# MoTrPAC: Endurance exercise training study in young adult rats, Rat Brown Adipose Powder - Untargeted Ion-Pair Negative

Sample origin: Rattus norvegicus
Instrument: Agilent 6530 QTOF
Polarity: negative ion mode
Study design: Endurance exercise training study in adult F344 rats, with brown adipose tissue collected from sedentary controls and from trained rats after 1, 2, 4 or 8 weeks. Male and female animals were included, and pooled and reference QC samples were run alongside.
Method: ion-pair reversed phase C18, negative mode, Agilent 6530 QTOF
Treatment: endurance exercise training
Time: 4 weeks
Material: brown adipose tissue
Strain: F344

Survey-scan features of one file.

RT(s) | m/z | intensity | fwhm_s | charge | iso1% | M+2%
446 | 438.990 | 2.3e3 | 10 | - | - | -
447 | 305.023 | 8.6e3 | 7 | - | - | -
447 | 480.985 | 7.1e3 | 6 | - | - | -
447 | 143.992 | 6.9e3 | 10 | - | - | -
447 | 358.948 | 5.9e3 | 7 | - | - | -
447 | 700.117 | 5.5e3 | 6 | - | - | -
447 | 587.002 | 4.1e3 | 8 | - | - | -
447 | 474.969 | 3.8e3 | 6 | 1 | 46 | -
447 | 99.926 | 3.7e3 | 8 | - | - | -
447 | 556.972 | 3.5e3 | 8 | - | - | -
447 | 223.020 | 3.3e3 | 8 | - | - | -
447 | 434.951 | 3.0e3 | 8 | 1 | 37 | -
447 | 429.012 | 2.9e3 | 5 | - | - | -
447 | 277.181 | 2.6e3 | 27 | - | - | -
447 | 318.976 | 2.4e3 | 13 | - | - | -
447 | 539.001 | 2.3e3 | 10 | - | - | -
448 | 524.976 | 3.0e3 | 22 | - | - | -
448 | 171.988 | 2.6e3 | 5 | - | - | -
448 | 394.962 | 2.4e3 | 24 | - | - | -
448 | 518.954 | 2.4e3 | 12 | - | - | -
449 | 548.996 | 4.1e3 | 10 | - | - | -
449 | 507.002 | 3.0e3 | 9 | - | - | -
449 | 408.993 | 2.7e3 | 8 | - | - | -
450 | 113.023 | 5.6e3 | 8 | - | - | -
450 | 342.997 | 4.9e3 | 7 | - | - | -
450 | 349.013 | 3.6e3 | 9 | - | - | -
450 | 185.008 | 3.4e3 | 8 | - | - | -
450 | 914.102 | 2.7e3 | 8 | - | - | -
450 | 362.104 | 2.4e3 | 15 | - | - | -
450 | 205.985 | 2.4e3 | 13 | - | - | -
450 | 362.968 | 2.3e3 | 5 | - | - | -
451 | 189.009 | 7.3e3 | 8 | - | - | -
451 | 474.980 | 5.7e3 | 4 | - | - | -
451 | 85.028 | 5.3e3 | 5 | - | - | -
451 | 283.008 | 3.7e3 | 6 | - | - | -
451 | 75.010 | 3.3e3 | 5 | - | - | -
451 | 1024.007 | 3.0e3 | 6 | - | - | -
451 | 160.963 | 3.0e3 | 8 | - | - | -
451 | 360.971 | 2.9e3 | 7 | - | - | -
451 | 584.978 | 2.4e3 | 6 | - | - | -
451 | 161.014 | 2.3e3 | 5 | - | - | -
451 | 788.097 | 2.3e3 | 5 | - | - | -
452 | 459.031 | 8.6e3 | 9 | - | - | -
452 | 78.960 | 6.5e3 | 11 | - | - | -
452 | 157.013 | 4.9e3 | 5 | - | - | -
452 | 606.997 | 4.3e3 | 5 | - | - | -
452 | 476.104 | 3.4e3 | 5 | - | - | -
452 | 465.002 | 2.6e3 | 9 | - | - | -
452 | 502.985 | 2.5e3 | 11 | - | - | -
452 | 271.012 | 2.4e3 | 7 | - | - | -
452 | 436.001 | 2.4e3 | 10 | - | - | -
453 | 187.982 | 5.8e3 | 8 | - | - | -
453 | 625.161 | 5.2e3 | 6 | - | - | -
453 | 580.130 | 4.9e3 | 4 | - | - | -
453 | 439.983 | 4.1e3 | 9 | - | - | -
453 | 328.939 | 3.8e3 | 8 | - | - | -
453 | 348.970 | 3.8e3 | 9 | - | - | -
453 | 236.949 | 3.5e3 | 11 | - | - | -
453 | 414.020 | 3.0e3 | 7 | - | - | -
453 | 892.121 | 2.5e3 | 8 | 1 | 44 | -
453 | 550.115 | 2.3e3 | 4 | - | - | -
454 | 311.016 | 1.1e4 | 10 | - | - | -
454 | 320.093 | 9.4e3 | 6 | - | - | -
454 | 342.075 | 4.9e3 | 6 | - | - | -
454 | 393.016 | 4.6e3 | 11 | - | - | -
454 | 87.010 | 3.8e3 | 10 | - | - | -
454 | 115.997 | 3.4e3 | 8 | - | - | -
454 | 534.976 | 3.1e3 | 5 | - | - | -
454 | 432.113 | 3.0e3 | 8 | - | - | -
454 | 211.002 | 3.0e3 | 11 | - | - | -
454 | 332.998 | 2.9e3 | 12 | - | - | -
454 | 339.008 | 2.8e3 | 8 | - | - | -
455 | 313.991 | 6.0e3 | 13 | - | - | -
456 | 497.001 | 4.6e3 | 7 | - | - | -
456 | 408.986 | 4.0e3 | 10 | - | - | -
456 | 572.985 | 2.8e3 | 19 | - | - | -
456 | 254.965 | 2.3e3 | 16 | - | - | -
457 | 415.001 | 5.1e3 | 11 | - | - | -
457 | 490.988 | 4.7e3 | 10 | - | - | -
457 | 426.023 | 3.2e3 | 21 | - | - | -
457 | 368.975 | 3.0e3 | 7 | - | - | -
458 | 374.992 | 7.9e3 | 14 | - | - | -
458 | 296.185 | 6.7e3 | 14 | - | - | -
458 | 199.023 | 4.5e3 | 5 | - | - | -
458 | 390.144 | 3.7e3 | 15 | - | - | -
458 | 221.031 | 3.3e3 | 5 | - | - | -
458 | 677.102 | 3.3e3 | 5 | - | - | -
458 | 520.987 | 3.0e3 | 6 | - | - | -
458 | 472.147 | 2.5e3 | 13 | - | - | -
458 | 103.041 | 2.5e3 | 17 | - | - | -
458 | 442.969 | 2.4e3 | 5 | - | - | -
458 | 320.960 | 2.3e3 | 4 | - | - | -
458 | 286.972 | 2.3e3 | 10 | - | - | -
458 | 476.961 | 2.3e3 | 14 | - | - | -
458 | 562.980 | 2.3e3 | 7 | - | - | -
458 | 89.026 | 2.2e3 | 9 | - | - | -
459 | 59.015 | 1.2e4 | 28 | - | - | -
459 | 132.925 | 8.4e3 | 15 | - | - | -
459 | 341.022 | 6.9e3 | 9 | - | - | -
459 | 316.980 | 6.8e3 | 15 | - | - | -
459 | 456.996 | 4.5e3 | 6 | - | - | -
459 | 347.011 | 3.8e3 | 13 | - | - | -
459 | 425.974 | 3.6e3 | 15 | - | - | -
459 | 556.972 | 3.5e3 | 14 | - | - | -
459 | 119.948 | 3.1e3 | 11 | - | - | -
459 | 292.991 | 3.0e3 | 6 | - | - | -
459 | 424.004 | 2.3e3 | 8 | - | - | -
460 | 143.992 | 8.2e3 | 15 | - | - | -
460 | 480.986 | 7.6e3 | 9 | - | - | -
460 | 236.972 | 7.0e3 | 27 | - | - | -
460 | 372.171 | 5.0e3 | 13 | 1 | 24 | -
460 | 131.945 | 3.4e3 | 13 | - | - | -
460 | 598.960 | 3.1e3 | 13 | - | - | -
460 | 538.994 | 2.8e3 | 11 | - | - | -
460 | 511.018 | 2.8e3 | 16 | - | - | -
460 | 464.987 | 2.7e3 | 11 | - | - | -
460 | 465.990 | 2.5e3 | 15 | - | - | -
460 | 622.975 | 2.5e3 | 18 | - | - | -
460 | 378.188 | 2.3e3 | 14 | - | - | -
461 | 306.051 | 9.0e3 | 6 | - | - | -
461 | 587.003 | 4.9e3 | 13 | - | - | -
461 | 540.970 | 3.2e3 | 11 | - | - | -
461 | 299.159 | 2.8e3 | 14 | - | - | -
461 | 188.019 | 2.4e3 | 13 | - | - | -
461 | 215.922 | 2.3e3 | 13 | - | - | -
461 | 483.962 | 2.3e3 | 14 | - | - | -
462 | 387.026 | 9.3e3 | 11 | - | - | -
462 | 115.922 | 4.6e3 | 20 | - | - | -
462 | 516.956 | 4.6e3 | 11 | - | - | -
462 | 223.020 | 3.8e3 | 13 | - | - | -
462 | 176.989 | 3.6e3 | 14 | - | - | -
462 | 261.030 | 2.8e3 | 16 | - | - | -
462 | 258.992 | 2.4e3 | 13 | - | - | -
462 | 536.176 | 2.4e3 | 12 | - | - | -
462 | 496.994 | 2.3e3 | 4 | - | - | -
462 | 518.952 | 2.2e3 | 7 | - | - | -
463 | 463.012 | 9.0e3 | 14 | - | - | -
463 | 498.984 | 6.6e3 | 14 | 1 | 27 | -
463 | 489.023 | 6.3e3 | 5 | 1 | 23 | -
463 | 100.934 | 4.4e3 | 14 | - | - | -
463 | 454.174 | 4.1e3 | 12 | - | - | -
463 | 469.029 | 4.1e3 | 14 | - | - | -
463 | 456.994 | 4.0e3 | 11 | - | - | -
463 | 580.987 | 3.9e3 | 10 | - | - | -
463 | 474.969 | 3.5e3 | 14 | 1 | 31 | -
463 | 301.981 | 3.5e3 | 16 | - | - | -
463 | 434.952 | 3.3e3 | 16 | - | - | -
463 | 343.969 | 3.2e3 | 15 | - | - | -
463 | 215.185 | 2.7e3 | 15 | - | - | -
463 | 382.986 | 2.7e3 | 13 | - | - | -
463 | 662.988 | 2.3e3 | 12 | - | - | -
463 | 425.034 | 2.3e3 | 11 | - | - | -
464 | 505.001 | 9.3e3 | 13 | - | - | -
464 | 398.982 | 8.8e3 | 14 | - | - | -
464 | 407.019 | 7.9e3 | 6 | 1 | 21 | -
464 | 409.994 | 5.2e3 | 7 | - | - | -
464 | 440.964 | 5.2e3 | 13 | 1 | 38 | -
464 | 416.983 | 4.7e3 | 13 | - | - | -
464 | 522.967 | 4.2e3 | 13 | 1 | 42 | -
464 | 511.227 | 3.9e3 | 6 | - | - | -
464 | 629.054 | 3.7e3 | 4 | - | - | -
464 | 546.988 | 3.2e3 | 9 | - | - | -
464 | 651.036 | 3.2e3 | 4 | - | - | -
464 | 382.013 | 3.0e3 | 16 | - | - | -
464 | 571.025 | 2.9e3 | 5 | - | - | -
464 | 545.014 | 2.8e3 | 12 | - | - | -
464 | 673.017 | 2.8e3 | 4 | - | - | -
464 | 185.043 | 2.7e3 | 12 | - | - | -
464 | 604.973 | 2.4e3 | 9 | - | - | -
464 | 494.201 | 2.3e3 | 5 | - | - | -
465 | 438.992 | 5.2e3 | 12 | - | - | -
465 | 383.985 | 3.3e3 | 17 | - | - | -
465 | 507.978 | 3.0e3 | 14 | - | - | -
465 | 564.998 | 2.9e3 | 9 | - | - | -
465 | 602.998 | 2.7e3 | 7 | - | - | -
465 | 418.094 | 2.7e3 | 6 | - | - | -
465 | 353.076 | 2.6e3 | 15 | - | - | -
465 | 392.140 | 2.4e3 | 16 | - | - | -
465 | 555.025 | 2.2e3 | 8 | - | - | -
466 | 219.979 | 7.5e3 | 17 | - | - | -
466 | 363.007 | 5.0e3 | 7 | - | - | -
466 | 445.010 | 3.9e3 | 12 | - | - | -
466 | 210.008 | 3.7e3 | 6 | - | - | -
466 | 585.045 | 3.6e3 | 7 | - | - | -
466 | 356.995 | 3.5e3 | 5 | - | - | -
466 | 237.952 | 2.6e3 | 18 | - | - | -
467 | 344.000 | 7.2e3 | 8 | - | - | -
467 | 276.942 | 6.2e3 | 19 | - | - | -
467 | 348.964 | 2.9e3 | 6 | - | - | -
467 | 364.963 | 2.6e3 | 16 | - | - | -
468 | 200.955 | 4.8e3 | 9 | - | - | -
468 | 282.959 | 4.5e3 | 17 | - | - | -
468 | 429.020 | 4.2e3 | 5 | - | - | -
468 | 451.003 | 3.6e3 | 5 | - | - | -
468 | 279.917 | 3.0e3 | 8 | - | - | -
468 | 222.952 | 2.3e3 | 16 | - | - | -
469 | 96.970 | 1.2e4 | 11 | - | - | -
469 | 285.933 | 3.5e3 | 7 | - | - | -
469 | 445.950 | 3.1e3 | 5 | - | - | -
469 | 250.994 | 2.7e3 | 7 | - | - | -
469 | 319.956 | 2.6e3 | 16 | - | - | -
469 | 512.971 | 2.5e3 | 4 | - | - | -
469 | 568.139 | 2.5e3 | 6 | - | - | -
469 | 326.982 | 2.4e3 | 5 | - | - | -
470 | 168.991 | 8.4e3 | 7 | - | - | -
470 | 253.970 | 8.0e3 | 7 | - | - | -
470 | 360.972 | 7.5e3 | 5 | - | - | -
470 | 338.989 | 5.0e3 | 6 | - | - | -
472 | 84.952 | 5.9e3 | 5 | - | - | -
472 | 428.972 | 4.8e3 | 5 | - | - | -
472 | 268.917 | 3.8e3 | 9 | - | - | -
473 | 839.044 | 1.2e4 | 5 | 1 | 28 | 14
473 | 427.014 | 1.2e4 | 8 | 1 | 18 | -
473 | 583.059 | 1.0e4 | 7 | 1 | 27 | -
473 | 429.988 | 9.2e3 | 7 | - | - | -
473 | 449.058 | 8.6e3 | 6 | - | - | -
473 | 503.000 | 8.5e3 | 7 | 1 | 15 | -
473 | 511.037 | 7.2e3 | 7 | - | - | -
473 | 861.027 | 6.3e3 | 6 | 1 | 29 | -
473 | 1185.062 | 5.6e3 | 5 | 1 | 47 | -
473 | 481.019 | 4.6e3 | 7 | 1 | 18 | -
473 | 442.987 | 4.5e3 | 7 | - | - | -
473 | 599.986 | 3.9e3 | 7 | 1 | 20 | -
473 | 509.017 | 3.9e3 | 8 | - | - | -
473 | 553.048 | 3.7e3 | 7 | - | - | -
473 | 505.977 | 3.7e3 | 7 | - | - | -
473 | 211.002 | 3.6e3 | 7 | - | - | -
473 | 706.992 | 3.1e3 | 7 | - | - | -
473 | 855.007 | 2.9e3 | 6 | - | - | -
473 | 536.990 | 2.8e3 | 6 | - | - | -
473 | 986.139 | 2.3e3 | 7 | - | - | -
473 | 929.078 | 2.2e3 | 7 | - | - | -
473 | 443.940 | 2.2e3 | 5 | - | - | -
474 | 754.024 | 1.2e4 | 7 | 1 | 27 | 9
474 | 423.970 | 1.1e4 | 7 | - | - | -
474 | 1163.081 | 8.7e3 | 6 | 1 | 36 | -
474 | 748.007 | 8.0e3 | 6 | 1 | 24 | -
474 | 486.968 | 7.9e3 | 7 | 1 | 17 | -
474 | 1009.048 | 7.8e3 | 6 | 1 | 41 | 18
474 | 78.960 | 7.5e3 | 12 | - | - | -
474 | 438.971 | 6.9e3 | 7 | - | - | -
474 | 1037.931 | 6.4e3 | 5 | - | - | -
474 | 691.029 | 5.8e3 | 6 | 1 | 23 | -
474 | 280.023 | 5.4e3 | 7 | - | - | -
474 | 955.968 | 5.1e3 | 4 | - | - | -
474 | 441.947 | 4.9e3 | 7 | - | - | -
474 | 1031.028 | 4.6e3 | 6 | - | - | -
474 | 302.004 | 4.6e3 | 8 | - | - | -
474 | 767.023 | 4.0e3 | 7 | - | - | -
474 | 520.974 | 3.6e3 | 7 | - | - | -
474 | 1100.044 | 3.5e3 | 6 | 1 | 45 | -
474 | 745.032 | 3.3e3 | 7 | - | - | -
474 | 1062.016 | 3.3e3 | 5 | - | - | -
474 | 1113.042 | 3.2e3 | 5 | 1 | 36 | -
474 | 957.965 | 3.2e3 | 5 | - | - | -
474 | 789.004 | 3.1e3 | 7 | - | - | -
474 | 769.988 | 3.0e3 | 8 | - | - | -
474 | 1094.025 | 3.0e3 | 7 | - | - | -
474 | 483.992 | 2.9e3 | 6 | 1 | 41 | -
474 | 526.924 | 2.7e3 | 5 | - | - | -
474 | 768.972 | 2.7e3 | 5 | - | - | -
474 | 605.040 | 2.6e3 | 7 | - | - | -
474 | 842.056 | 2.4e3 | 5 | - | - | -
474 | 765.980 | 2.3e3 | 5 | - | - | -
476 | 492.984 | 9.8e3 | 8 | - | - | -
476 | 508.950 | 2.9e3 | 7 | - | - | -
476 | 832.986 | 2.4e3 | 9 | - | - | -
476 | 527.960 | 2.3e3 | 7 | - | - | -
480 | 1019.052 | 8.8e3 | 4 | - | - | -
480 | 1034.061 | 5.0e3 | 6 | 1 | 39 | -
480 | 1056.042 | 3.6e3 | 5 | - | - | -
480 | 1042.035 | 2.3e3 | 3 | - | - | -
480 | 486.929 | 2.2e3 | 9 | - | - | -
481 | 444.982 | 9.3e3 | 7 | 1 | 18 | -
481 | 980.948 | 5.2e3 | 7 | - | - | -
481 | 517.000 | 4.9e3 | 8 | - | - | -
481 | 434.041 | 4.5e3 | 6 | 1 | 20 | -
481 | 782.063 | 3.6e3 | 5 | - | - | -
481 | 453.968 | 3.4e3 | 7 | - | - | -
481 | 817.952 | 3.3e3 | 7 | - | - | -
481 | 450.993 | 3.1e3 | 7 | - | - | -
481 | 607.027 | 2.9e3 | 7 | 1 | 40 | -
481 | 532.008 | 2.8e3 | 12 | - | - | -
481 | 466.964 | 2.6e3 | 7 | - | - | -
481 | 780.122 | 2.5e3 | 6 | - | - | -
481 | 1108.999 | 2.2e3 | 7 | - | - | -
482 | 368.996 | 1.2e4 | 7 | 1 | 22 | -
482 | 446.934 | 1.1e4 | 7 | - | - | -
482 | 1087.022 | 7.7e3 | 6 | - | - | -
482 | 801.990 | 6.1e3 | 7 | 1 | 35 | -
482 | 1069.061 | 4.7e3 | 5 | 2 | 73 | -
482 | 78.954 | 4.7e3 | 7 | - | - | -
482 | 795.975 | 4.4e3 | 7 | 1 | 32 | -
482 | 1065.576 | 3.8e3 | 5 | - | - | -
482 | 1110.068 | 3.8e3 | 6 | - | - | -
482 | 1061.557 | 3.3e3 | 4 | 2 | 71 | -
482 | 1058.573 | 3.1e3 | 5 | - | - | -
482 | 510.943 | 2.9e3 | 7 | - | - | -
482 | 1076.565 | 2.6e3 | 6 | 2 | 113 | -
482 | 376.092 | 2.6e3 | 6 | - | - | -
482 | 1050.565 | 2.4e3 | 5 | 2 | 96 | -
482 | 1084.064 | 2.3e3 | 5 | 2 | 77 | -
482 | 739.000 | 2.3e3 | 7 | - | - | -
482 | 1124.011 | 2.3e3 | 6 | - | - | -
483 | 1102.032 | 1.2e4 | 7 | 1 | 46 | 19
483 | 747.038 | 1.1e4 | 6 | 1 | 36 | 8
483 | 1088.087 | 1.0e4 | 5 | 1 | 44 | 17
483 | 384.005 | 9.3e3 | 7 | 1 | 17 | -
483 | 816.999 | 7.3e3 | 7 | 1 | 33 | 16
483 | 1117.040 | 7.0e3 | 6 | - | - | -
483 | 810.983 | 4.9e3 | 7 | 1 | 32 | -
483 | 447.950 | 4.8e3 | 7 | - | - | -
483 | 461.945 | 4.7e3 | 7 | - | - | -
483 | 1118.027 | 4.5e3 | 5 | 1 | 60 | -
483 | 462.959 | 3.8e3 | 4 | 1 | 24 | -
483 | 1111.042 | 3.4e3 | 6 | - | - | -
483 | 747.994 | 3.2e3 | 7 | - | - | -
483 | 895.048 | 2.7e3 | 6 | - | - | -
483 | 210.987 | 2.3e3 | 6 | - | - | -
484 | 832.968 | 2.3e3 | 6 | - | - | -
485 | 832.008 | 3.3e3 | 9 | - | - | -
485 | 298.986 | 2.9e3 | 7 | - | - | -
488 | 243.028 | 2.4e3 | 4 | - | - | -
488 | 461.976 | 2.2e3 | 4 | - | - | -
489 | 214.182 | 4.4e3 | 20 | 1 | 25 | -
490 | 217.003 | 1.0e4 | 23 | 1 | 17 | -
490 | 143.992 | 4.3e3 | 22 | - | - | -
490 | 59.015 | 4.0e3 | 24 | - | - | -
490 | 336.016 | 3.4e3 | 8 | - | - | -
491 | 219.978 | 6.0e3 | 22 | - | - | -
493 | 383.984 | 2.8e3 | 22 | - | - | -
494 | 306.050 | 4.2e3 | 7 | - | - | -
494 | 222.952 | 4.0e3 | 22 | - | - | -
494 | 301.981 | 3.1e3 | 22 | - | - | -
494 | 124.984 | 2.5e3 | 18 | - | - | -
496 | 225.927 | 5.7e3 | 22 | - | - | -
496 | 234.976 | 3.4e3 | 22 | - | - | -
497 | 349.043 | 3.3e3 | 6 | - | - | -
497 | 463.011 | 2.5e3 | 18 | - | - | -
498 | 381.009 | 3.6e3 | 22 | - | - | -
498 | 326.194 | 2.5e3 | 17 | 1 | 21 | -
499 | 299.006 | 5.4e3 | 22 | - | - | -
499 | 425.973 | 2.2e3 | 21 | - | - | -
500 | 134.048 | 6.2e3 | 6 | - | - | -
500 | 356.104 | 4.5e3 | 6 | 1 | 28 | -
500 | 296.082 | 3.1e3 | 5 | - | - | -
500 | 359.078 | 2.7e3 | 5 | - | - | -
501 | 116.929 | 2.8e3 | 13 | - | - | -
501 | 358.198 | 2.7e3 | 11 | - | - | -
501 | 643.250 | 2.3e3 | 8 | - | - | -
502 | 434.072 | 7.4e3 | 7 | 1 | 18 | -
504 | 354.135 | 6.4e3 | 5 | - | - | -
504 | 130.944 | 4.6e3 | 22 | - | - | -
504 | 243.900 | 2.7e3 | 11 | - | - | -
505 | 161.914 | 4.1e3 | 22 | - | - | -
505 | 141.017 | 3.9e3 | 23 | - | - | -
507 | 420.043 | 7.0e3 | 5 | - | - | -
507 | 417.068 | 2.7e3 | 5 | - | - | -
508 | 211.001 | 6.9e3 | 10 | - | - | -
508 | 321.049 | 4.3e3 | 5 | - | - | -
508 | 273.997 | 3.6e3 | 5 | - | - | -
509 | 680.112 | 1.1e4 | 4 | - | - | -
510 | 1027.175 | 1.1e4 | 4 | 1 | 37 | -
510 | 1029.190 | 7.0e3 | 4 | 1 | 33 | -
510 | 668.112 | 5.4e3 | 4 | 1 | 64 | -
510 | 360.072 | 4.2e3 | 6 | - | - | -
510 | 464.974 | 3.1e3 | 12 | - | - | -
511 | 504.045 | 9.8e3 | 11 | 1 | 25 | -
511 | 791.088 | 9.4e3 | 9 | 1 | 30 | -
511 | 717.105 | 8.5e3 | 10 | 1 | 16 | -
511 | 461.997 | 6.3e3 | 9 | - | - | -
511 | 707.136 | 6.1e3 | 6 | - | - | -
511 | 1096.101 | 5.6e3 | 9 | 1 | 41 | 50
511 | 1073.157 | 5.0e3 | 9 | 2 | 79 | -
511 | 1070.149 | 4.9e3 | 7 | 2 | 85 | -
511 | 1081.139 | 4.4e3 | 9 | - | - | -
511 | 896.617 | 3.9e3 | 8 | 2 | 72 | -
511 | 670.093 | 3.6e3 | 11 | - | - | -
511 | 795.062 | 3.1e3 | 12 | - | - | -
511 | 63.617 | 2.2e3 | 8 | - | - | -
512 | 1055.200 | 1.1e4 | 7 | 1 | 35 | 14
512 | 78.960 | 1.1e4 | 8 | - | - | -
512 | 1062.667 | 9.3e3 | 8 | 1 | 20 | -
512 | 361.075 | 9.2e3 | 8 | - | - | -
512 | 1059.157 | 6.7e3 | 6 | 2 | 83 | -
512 | 59.881 | 5.6e3 | 5 | - | - | -
512 | 737.083 | 5.5e3 | 10 | - | - | -
512 | 96.970 | 5.3e3 | 7 | - | - | -
512 | 61.062 | 5.1e3 | 5 | - | - | -
512 | 60.038 | 4.7e3 | 5 | - | - | -
512 | 60.064 | 4.3e3 | 4 | - | - | -
512 | 59.802 | 4.3e3 | 5 | - | - | -
512 | 888.633 | 4.2e3 | 8 | 2 | 81 | -
512 | 61.697 | 4.1e3 | 6 | - | - | -
512 | 61.617 | 4.0e3 | 6 | - | - | -
512 | 80.566 | 3.8e3 | 5 | - | - | -
512 | 61.221 | 3.7e3 | 5 | - | - | -
512 | 61.169 | 3.3e3 | 4 | - | - | -
512 | 80.625 | 3.1e3 | 5 | - | - | -
512 | 102.174 | 3.0e3 | 4 | - | - | -
